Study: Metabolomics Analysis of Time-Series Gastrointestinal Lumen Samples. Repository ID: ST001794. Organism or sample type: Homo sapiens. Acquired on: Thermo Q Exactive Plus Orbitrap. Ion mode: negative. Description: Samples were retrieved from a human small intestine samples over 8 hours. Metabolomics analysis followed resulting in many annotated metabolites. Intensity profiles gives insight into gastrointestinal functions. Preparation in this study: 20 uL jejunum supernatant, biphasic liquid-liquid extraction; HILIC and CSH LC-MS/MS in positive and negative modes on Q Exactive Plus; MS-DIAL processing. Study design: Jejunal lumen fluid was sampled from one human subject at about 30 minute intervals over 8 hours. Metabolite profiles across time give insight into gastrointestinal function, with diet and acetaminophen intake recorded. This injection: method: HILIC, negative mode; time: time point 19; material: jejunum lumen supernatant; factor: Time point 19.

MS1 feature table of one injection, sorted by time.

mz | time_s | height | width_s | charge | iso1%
128.877 | 661 | 2.3e5 | 1 | - | -
102.947 | 661 | 2.1e5 | 2 | - | -
75.007 | 661 | 7.2e4 | 2 | - | -
126.879 | 663 | 3.5e5 | 2 | - | -
102.947 | 663 | 2.1e5 | 1 | - | -
164.835 | 663 | 2.0e5 | 7 | - | -
75.007 | 663 | 7.7e4 | 2 | - | -
128.877 | 663 | 1.8e5 | 3 | - | -
146.937 | 663 | 5.7e5 | 3 | - | -
102.955 | 664 | 9.0e4 | 1 | - | -
102.955 | 665 | 9.9e4 | 4 | - | -
134.874 | 665 | 5.9e4 | 15 | - | -
126.879 | 666 | 3.6e5 | 3 | - | -
136.871 | 666 | 7.1e4 | 10 | 1 | 9
75.007 | 668 | 7.4e4 | 7 | - | -
126.879 | 669 | 3.7e5 | 10 | - | -
102.955 | 669 | 1.0e5 | 3 | - | -
128.877 | 669 | 2.4e5 | 23 | - | -
101.023 | 671 | 7.4e4 | 2 | - | -
136.871 | 671 | 7.3e4 | 36 | - | -
136.908 | 673 | 1.5e5 | 7 | - | -
75.007 | 673 | 6.7e4 | 2 | - | -
101.023 | 673 | 7.3e4 | 7 | - | -
75.007 | 675 | 6.8e4 | 1 | - | -
89.023 | 675 | 2.4e5 | 15 | - | -
102.955 | 675 | 9.3e4 | 6 | - | -
61.987 | 677 | 6.1e4 | 13 | - | -
102.947 | 679 | 2.2e5 | 5 | - | -
136.908 | 679 | 1.6e5 | 3 | - | -
102.955 | 679 | 8.9e4 | 2 | - | -
126.879 | 680 | 3.8e5 | 5 | - | -
75.007 | 680 | 7.7e4 | 2 | - | -
116.024 | 680 | 6.4e4 | 38 | 1 | 9
101.023 | 681 | 7.9e4 | 9 | - | -
102.955 | 682 | 8.5e4 | 2 | - | -
75.007 | 685 | 6.7e4 | 1 | - | -
89.023 | 685 | 2.0e5 | 2 | - | -
102.955 | 685 | 8.5e4 | 2 | - | -
75.007 | 685 | 7.4e4 | 2 | - | -
126.879 | 686 | 3.7e5 | 4 | - | -
102.955 | 686 | 8.5e4 | 26 | - | -
112.984 | 686 | 5.2e5 | 2 | - | -
102.947 | 687 | 2.4e5 | 3 | - | -
128.973 | 687 | 7.0e4 | 13 | - | -
126.879 | 687 | 3.7e5 | 1 | - | -
136.908 | 687 | 1.6e5 | 7 | - | -
128.877 | 687 | 2.3e5 | 13 | - | -
152.977 | 687 | 1.6e5 | 15 | - | -
75.007 | 687 | 6.8e4 | 1 | - | -
126.879 | 688 | 3.8e5 | 2 | - | -
152.977 | 689 | 1.6e5 | 2 | - | -
126.879 | 690 | 3.6e5 | 2 | - | -
75.007 | 691 | 7.1e4 | 5 | - | -
116.024 | 692 | 6.4e4 | 15 | - | -
126.879 | 692 | 3.6e5 | 2 | - | -
152.977 | 692 | 1.9e5 | 3 | - | -
89.023 | 693 | 2.3e5 | 2 | - | -
124.039 | 693 | 5.8e4 | 28 | - | -
102.947 | 693 | 2.4e5 | 2 | - | -
126.879 | 694 | 3.6e5 | 2 | - | -
136.908 | 695 | 1.6e5 | 9 | - | -
96.968 | 695 | 9.1e4 | 53 | - | -
75.007 | 695 | 7.5e4 | 1 | - | -
126.879 | 696 | 3.5e5 | 1 | - | -
102.947 | 696 | 2.5e5 | 5 | - | -
154.973 | 697 | 2.9e5 | 19 | - | -
89.023 | 697 | 2.2e5 | 5 | - | -
75.007 | 699 | 7.8e4 | 4 | - | -
89.023 | 699 | 2.2e5 | 1 | - | -
126.879 | 700 | 3.8e5 | 8 | - | -
102.947 | 702 | 2.7e5 | 11 | - | -
136.862 | 702 | 1.7e5 | 146 | - | -
184.949 | 702 | 6.2e4 | 37 | - | -
206.972 | 703 | 4.9e5 | 37 | - | -
134.864 | 703 | 4.4e5 | 149 | - | -
154.973 | 703 | 3.3e5 | 18 | - | -
152.977 | 703 | 2.6e5 | 11 | - | -
128.876 | 703 | 2.4e5 | 6 | - | -
188.932 | 703 | 5.8e4 | 128 | - | -
280.938 | 703 | 6.0e4 | 62 | - | -
128.973 | 704 | 1.0e5 | 12 | - | -
230.955 | 704 | 5.6e5 | 42 | - | -
228.959 | 704 | 1.8e5 | 35 | - | -
136.908 | 704 | 1.4e5 | 3 | - | -
101.023 | 704 | 7.9e4 | 59 | - | -
210.948 | 704 | 7.3e4 | 32 | - | -
112.984 | 706 | 4.9e5 | 2 | - | -
128.973 | 706 | 1.0e5 | 4 | - | -
89.023 | 707 | 2.3e5 | 13 | - | -
128.877 | 707 | 2.2e5 | 5 | - | -
126.879 | 707 | 3.5e5 | 3 | - | -
152.977 | 707 | 2.5e5 | 6 | - | -
136.908 | 709 | 1.5e5 | 7 | - | -
204.955 | 709 | 1.7e5 | 46 | - | -
75.007 | 709 | 7.3e4 | 5 | - | -
306.937 | 709 | 6.9e4 | 63 | - | -
126.879 | 711 | 3.3e5 | 6 | - | -
336.858 | 711 | 6.5e4 | 77 | - | -
128.877 | 711 | 2.0e5 | 8 | - | -
102.955 | 712 | 9.1e4 | 3 | - | -
102.955 | 715 | 9.3e4 | 2 | - | -
116.024 | 715 | 5.8e4 | 14 | 1 | 6
102.947 | 716 | 2.3e5 | 5 | - | -
152.977 | 716 | 1.6e5 | 4 | - | -
178.956 | 717 | 8.0e4 | 51 | - | -
102.955 | 717 | 1.0e5 | 4 | - | -
128.973 | 717 | 6.8e4 | 11 | - | -
75.007 | 718 | 7.1e4 | 4 | - | -
102.955 | 719 | 1.1e5 | 1 | - | -
96.968 | 719 | 8.9e4 | 7 | - | -
61.987 | 719 | 6.4e4 | 32 | - | -
102.947 | 720 | 2.0e5 | 1 | - | -
128.877 | 720 | 1.8e5 | 3 | - | -
87.007 | 720 | 6.0e4 | 12 | - | -
126.879 | 721 | 2.9e5 | 3 | - | -
128.877 | 721 | 1.9e5 | 1 | - | -
102.955 | 721 | 1.2e5 | 2 | - | -
126.879 | 723 | 2.9e5 | 1 | - | -
102.947 | 723 | 2.2e5 | 3 | - | -
128.877 | 723 | 1.9e5 | 2 | - | -
75.007 | 723 | 7.2e4 | 4 | - | -
126.879 | 724 | 2.9e5 | 1 | - | -
75.007 | 724 | 7.0e4 | 2 | - | -
102.947 | 725 | 2.2e5 | 4 | - | -
61.987 | 726 | 7.2e4 | 5 | - | -
128.877 | 726 | 1.7e5 | 4 | - | -
75.007 | 727 | 7.6e4 | 4 | - | -
89.023 | 727 | 2.3e5 | 13 | - | -
126.879 | 728 | 2.7e5 | 1 | - | -
136.908 | 728 | 1.4e5 | 19 | - | -
116.024 | 728 | 6.5e4 | 6 | 1 | 9
164.835 | 729 | 4.2e5 | 100 | - | -
126.879 | 729 | 2.7e5 | 1 | - | -
102.947 | 729 | 2.1e5 | 3 | - | -
128.877 | 729 | 1.6e5 | 2 | - | -
96.968 | 729 | 8.9e4 | 28 | - | -
146.937 | 730 | 5.5e5 | 1 | - | -
126.879 | 730 | 2.5e5 | 1 | - | -
126.879 | 732 | 2.5e5 | 2 | - | -
128.877 | 732 | 1.6e5 | 9 | - | -
102.955 | 732 | 1.7e5 | 10 | - | -
146.937 | 732 | 5.5e5 | 2 | - | -
75.007 | 732 | 6.3e4 | 1 | - | -
126.879 | 733 | 2.5e5 | 1 | - | -
146.937 | 733 | 5.3e5 | 1 | - | -
102.947 | 733 | 1.8e5 | 1 | - | -
75.007 | 733 | 7.0e4 | 2 | - | -
126.879 | 734 | 2.5e5 | 3 | - | -
102.947 | 734 | 1.9e5 | 3 | - | -
158.845 | 734 | 9.5e4 | 128 | - | -
146.937 | 735 | 5.4e5 | 3 | - | -
102.955 | 735 | 1.9e5 | 3 | - | -
75.007 | 735 | 7.2e4 | 1 | - | -
104.952 | 735 | 6.3e4 | 11 | - | -
94.924 | 735 | 6.0e4 | 3 | - | -
102.955 | 735 | 1.9e5 | 1 | - | -
75.007 | 736 | 6.5e4 | 1 | - | -
94.924 | 736 | 6.4e4 | 2 | - | -
146.937 | 736 | 5.1e5 | 1 | - | -
126.879 | 736 | 2.3e5 | 1 | - | -
104.952 | 736 | 6.6e4 | 1 | - | -
102.955 | 736 | 2.0e5 | 1 | - | -
102.947 | 736 | 1.8e5 | 5 | 1 | 2
126.879 | 737 | 2.3e5 | 2 | - | -
146.937 | 737 | 4.9e5 | 2 | - | -
104.952 | 737 | 7.4e4 | 1 | - | -
102.955 | 739 | 2.1e5 | 2 | - | -
87.007 | 739 | 6.0e4 | 2 | - | -
146.937 | 739 | 4.8e5 | 1 | - | -
126.879 | 739 | 2.2e5 | 1 | - | -
128.877 | 739 | 1.3e5 | 4 | - | -
102.947 | 741 | 1.8e5 | 2 | - | -
258.915 | 742 | 1.1e5 | 112 | - | -
75.007 | 742 | 6.7e4 | 1 | - | -
126.879 | 743 | 2.2e5 | 4 | - | -
102.947 | 743 | 1.7e5 | 2 | - | -
326.902 | 743 | 8.4e4 | 76 | - | -
102.947 | 743 | 1.6e5 | 1 | - | -
104.952 | 743 | 8.1e4 | 6 | - | -
126.879 | 744 | 2.1e5 | 4 | - | -
136.908 | 744 | 1.1e5 | 48 | - | -
75.007 | 744 | 7.0e4 | 2 | - | -
146.937 | 744 | 4.6e5 | 1 | - | -
132.866 | 744 | 4.2e5 | 16 | - | -
102.955 | 744 | 2.6e5 | 1 | - | -
128.877 | 744 | 1.4e5 | 3 | - | -
146.937 | 746 | 4.6e5 | 3 | - | -
164.926 | 746 | 1.5e5 | 54 | - | -
128.877 | 747 | 1.3e5 | 3 | - | -
104.952 | 747 | 8.4e4 | 3 | - | -
102.955 | 747 | 2.6e5 | 3 | - | -
101.023 | 748 | 7.3e4 | 4 | - | -
75.007 | 749 | 6.7e4 | 1 | - | -
146.937 | 749 | 4.4e5 | 3 | - | -
126.879 | 750 | 1.8e5 | 1 | - | -
65.013 | 750 | 6.4e4 | 4 | - | -
75.007 | 751 | 7.1e4 | 1 | - | -
146.937 | 751 | 4.2e5 | 1 | - | -
126.879 | 752 | 1.8e5 | 1 | - | -
128.877 | 752 | 1.2e5 | 5 | - | -
126.879 | 752 | 1.8e5 | 1 | - | -
75.007 | 752 | 6.6e4 | 3 | - | -
146.937 | 753 | 4.3e5 | 1 | - | -
92.926 | 753 | 1.6e5 | 18 | - | -
102.947 | 753 | 1.4e5 | 3 | - | -
61.987 | 753 | 1.1e5 | 31 | - | -
146.937 | 754 | 4.0e5 | 3 | - | -
116.927 | 754 | 7.3e4 | 18 | - | -
230.881 | 754 | 6.0e4 | 75 | - | -
65.013 | 755 | 6.0e4 | 3 | - | -
128.877 | 755 | 1.1e5 | 2 | - | -
92.926 | 755 | 1.9e5 | 2 | - | -
126.879 | 756 | 1.8e5 | 3 | - | -
240.910 | 757 | 1.1e5 | 99 | - | -
75.007 | 757 | 7.3e4 | 1 | - | -
220.852 | 757 | 1.2e5 | 70 | - | -
394.890 | 758 | 6.3e4 | 74 | - | -
126.879 | 758 | 1.7e5 | 6 | - | -
146.937 | 758 | 3.9e5 | 3 | - | -
116.927 | 758 | 7.5e4 | 2 | - | -
128.877 | 758 | 1.0e5 | 3 | - | -
75.007 | 759 | 6.9e4 | 2 | - | -
116.927 | 760 | 7.4e4 | 1 | - | -
92.926 | 760 | 1.9e5 | 5 | - | -
61.987 | 760 | 1.2e5 | 3 | - | -
89.023 | 760 | 2.3e5 | 12 | - | -
87.007 | 760 | 5.9e4 | 6 | - | -
102.955 | 760 | 3.3e5 | 10 | - | -
146.937 | 761 | 3.6e5 | 2 | - | -
128.877 | 761 | 1.0e5 | 3 | - | -
96.959 | 761 | 5.9e4 | 1 | - | -
116.024 | 761 | 6.5e4 | 5 | - | -
132.866 | 762 | 3.4e5 | 1 | - | -
92.926 | 762 | 2.2e5 | 2 | - | -
102.947 | 762 | 1.2e5 | 2 | - | -
75.007 | 763 | 7.0e4 | 3 | - | -
65.013 | 763 | 8.3e4 | 15 | - | -
94.924 | 763 | 1.4e5 | 1 | - | -
61.987 | 763 | 1.1e5 | 1 | - | -
146.937 | 764 | 3.5e5 | 1 | - | -
102.955 | 764 | 3.4e5 | 4 | 1 | 2
126.879 | 764 | 1.5e5 | 1 | - | -
102.947 | 764 | 1.2e5 | 1 | - | -
146.937 | 764 | 3.4e5 | 3 | - | -
89.023 | 765 | 2.2e5 | 1 | - | -
102.947 | 765 | 1.2e5 | 2 | - | -
126.879 | 767 | 1.5e5 | 4 | - | -
75.007 | 767 | 7.0e4 | 1 | - | -
92.926 | 767 | 2.4e5 | 2 | - | -
75.007 | 767 | 7.0e4 | 1 | - | -
146.937 | 768 | 3.2e5 | 4 | - | -
119.945 | 768 | 7.3e4 | 23 | - | -
222.849 | 768 | 8.4e4 | 68 | - | -
119.945 | 770 | 7.2e4 | 2 | - | -
94.924 | 770 | 1.7e5 | 3 | - | -
104.952 | 770 | 1.3e5 | 10 | - | -
75.007 | 770 | 7.6e4 | 3 | - | -
164.835 | 771 | 4.0e5 | 19 | - | -
92.926 | 771 | 2.6e5 | 4 | - | -
128.877 | 771 | 8.5e4 | 7 | - | -
102.955 | 771 | 3.9e5 | 6 | - | -
94.924 | 771 | 1.7e5 | 1 | - | -
146.937 | 772 | 3.0e5 | 1 | - | -
94.924 | 772 | 1.8e5 | 1 | - | -
102.947 | 772 | 1.0e5 | 1 | - | -
75.007 | 773 | 7.4e4 | 1 | - | -
146.937 | 774 | 2.9e5 | 2 | - | -
75.007 | 774 | 6.9e4 | 1 | - | -
126.879 | 775 | 1.3e5 | 2 | - | -
94.924 | 775 | 1.9e5 | 3 | - | -
96.959 | 775 | 6.3e4 | 5 | - | -
116.024 | 775 | 6.2e4 | 12 | - | -
65.013 | 775 | 8.6e4 | 7 | - | -
146.937 | 776 | 2.8e5 | 2 | - | -
104.952 | 776 | 1.3e5 | 6 | - | -
75.007 | 776 | 7.0e4 | 3 | - | -
92.926 | 777 | 3.3e5 | 6 | - | -
146.937 | 777 | 2.6e5 | 1 | - | -
75.007 | 777 | 7.2e4 | 5 | - | -
146.937 | 778 | 2.6e5 | 1 | - | -
132.866 | 778 | 3.3e5 | 6 | - | -
126.879 | 778 | 1.3e5 | 2 | - | -
146.937 | 779 | 2.6e5 | 1 | - | -
94.924 | 779 | 2.1e5 | 4 | - | -
119.945 | 779 | 9.0e4 | 7 | - | -
126.879 | 780 | 1.1e5 | 2 | - | -
94.924 | 781 | 2.3e5 | 2 | - | -
61.987 | 781 | 1.5e5 | 13 | - | -
104.952 | 781 | 1.4e5 | 2 | - | -
94.924 | 782 | 2.3e5 | 2 | - | -
75.007 | 782 | 6.9e4 | 2 | - | -
104.952 | 782 | 1.5e5 | 3 | - | -
101.023 | 783 | 7.4e4 | 30 | - | -
92.926 | 783 | 3.5e5 | 6 | - | -
94.924 | 783 | 2.3e5 | 1 | - | -
92.926 | 784 | 3.3e5 | 2 | - | -
146.937 | 784 | 2.3e5 | 2 | - | -
132.866 | 784 | 3.1e5 | 3 | - | -
75.007 | 785 | 7.0e4 | 2 | - | -
94.924 | 785 | 2.6e5 | 3 | - | -
146.937 | 786 | 2.2e5 | 3 | - | -
104.952 | 786 | 1.4e5 | 2 | - | -
316.947 | 786 | 6.9e4 | 61 | - | -
94.924 | 786 | 2.4e5 | 1 | - | -
61.987 | 787 | 1.6e5 | 6 | - | -
116.927 | 787 | 2.0e5 | 18 | - | -
132.866 | 787 | 3.1e5 | 1 | - | -
104.952 | 787 | 1.4e5 | 2 | - | -
65.013 | 788 | 1.0e5 | 21 | - | -
75.007 | 788 | 6.8e4 | 3 | - | -
116.024 | 788 | 6.7e4 | 9 | - | -
132.866 | 788 | 3.1e5 | 12 | - | -
94.924 | 788 | 2.4e5 | 2 | - | -
94.924 | 789 | 2.7e5 | 1 | - | -
104.952 | 790 | 1.5e5 | 6 | - | -
164.835 | 791 | 3.7e5 | 12 | - | -
102.955 | 791 | 4.5e5 | 17 | - | -
94.924 | 791 | 2.7e5 | 2 | - | -
146.937 | 792 | 1.9e5 | 3 | - | -
248.960 | 792 | 1.2e5 | 81 | 1 | 8
75.007 | 792 | 6.9e4 | 3 | - | -
87.007 | 792 | 5.8e4 | 4 | - | -
94.924 | 793 | 2.7e5 | 2 | - | -
146.937 | 793 | 1.9e5 | 1 | 1 | 3
146.937 | 794 | 1.8e5 | 3 | - | -
61.987 | 794 | 1.8e5 | 5 | - | -
116.927 | 795 | 2.7e5 | 7 | - | -
238.931 | 795 | 7.4e4 | 81 | - | -
75.007 | 795 | 6.7e4 | 3 | - | -
116.927 | 796 | 2.8e5 | 1 | - | -
94.924 | 796 | 3.0e5 | 3 | - | -
146.937 | 797 | 1.8e5 | 19 | - | -
94.924 | 797 | 2.9e5 | 1 | - | -
100.932 | 797 | 6.6e4 | 12 | - | -
306.918 | 797 | 5.9e4 | 71 | - | -
75.007 | 798 | 6.7e4 | 2 | - | -
116.927 | 798 | 3.0e5 | 3 | - | -
75.007 | 799 | 7.5e4 | 2 | - | -
96.968 | 799 | 6.8e4 | 2 | - | -
92.926 | 800 | 4.7e5 | 12 | - | -
94.924 | 800 | 3.1e5 | 2 | - | -
101.023 | 800 | 7.1e4 | 41 | - | -
164.835 | 800 | 2.8e5 | 19 | - | -
100.932 | 800 | 8.3e4 | 3 | - | -
115.919 | 801 | 7.1e4 | 12 | - | -
140.985 | 801 | 5.8e4 | 4 | - | -
96.968 | 802 | 6.3e4 | 4 | - | -
132.866 | 802 | 2.7e5 | 4 | - | -
92.926 | 802 | 4.8e5 | 4 | - | -
94.924 | 802 | 3.2e5 | 3 | - | -
104.952 | 803 | 1.5e5 | 15 | - | -
100.932 | 803 | 9.5e4 | 3 | - | -
116.927 | 803 | 3.8e5 | 4 | - | -
61.987 | 803 | 1.8e5 | 4 | - | -
115.919 | 804 | 7.7e4 | 2 | - | -
102.955 | 804 | 4.3e5 | 1 | - | -
75.007 | 804 | 7.1e4 | 5 | - | -
100.932 | 804 | 9.5e4 | 1 | - | -
132.866 | 804 | 2.7e5 | 11 | - | -
100.932 | 806 | 1.0e5 | 1 | - | -
115.919 | 806 | 8.8e4 | 2 | - | -
61.987 | 807 | 2.0e5 | 1 | - | -
100.932 | 807 | 1.1e5 | 1 | - | -
96.968 | 807 | 6.0e4 | 7 | - | -
75.007 | 807 | 7.2e4 | 3 | - | -
116.927 | 808 | 4.2e5 | 4 | - | -
115.919 | 808 | 8.9e4 | 1 | - | -
61.987 | 808 | 1.9e5 | 2 | - | -
100.932 | 808 | 1.1e5 | 1 | - | -
92.926 | 808 | 5.2e5 | 5 | - | -
116.927 | 808 | 4.5e5 | 1 | - | -
115.919 | 808 | 9.7e4 | 1 | - | -
102.955 | 810 | 4.0e5 | 1 | - | -
115.919 | 810 | 1.0e5 | 1 | - | -
115.919 | 811 | 1.2e5 | 1 | - | -
140.985 | 811 | 6.7e4 | 8 | - | -
75.007 | 811 | 6.9e4 | 3 | - | -
208.934 | 812 | 6.3e4 | 59 | - | -
100.932 | 812 | 1.4e5 | 4 | - | -
140.984 | 812 | 6.2e4 | 1 | - | -
75.007 | 812 | 6.9e4 | 1 | - | -
61.987 | 813 | 2.1e5 | 4 | - | -
104.952 | 813 | 1.5e5 | 19 | - | -
100.932 | 813 | 1.5e5 | 1 | - | -
119.945 | 813 | 1.4e5 | 36 | - | -
87.007 | 814 | 5.8e4 | 2 | - | -
116.024 | 814 | 7.0e4 | 14 | - | -
116.927 | 814 | 5.2e5 | 7 | - | -
94.924 | 815 | 3.7e5 | 12 | - | -
92.926 | 815 | 5.6e5 | 6 | - | -
75.007 | 815 | 6.4e4 | 1 | - | -
116.927 | 815 | 5.4e5 | 1 | - | -
94.924 | 816 | 3.8e5 | 1 | - | -
132.866 | 816 | 2.2e5 | 2 | - | -
65.013 | 816 | 1.6e5 | 2 | - | -
119.945 | 817 | 1.4e5 | 3 | - | -
75.007 | 817 | 7.0e4 | 2 | - | -
94.924 | 817 | 4.0e5 | 2 | - | -
65.013 | 818 | 1.8e5 | 4 | - | -
116.927 | 818 | 5.7e5 | 2 | - | -
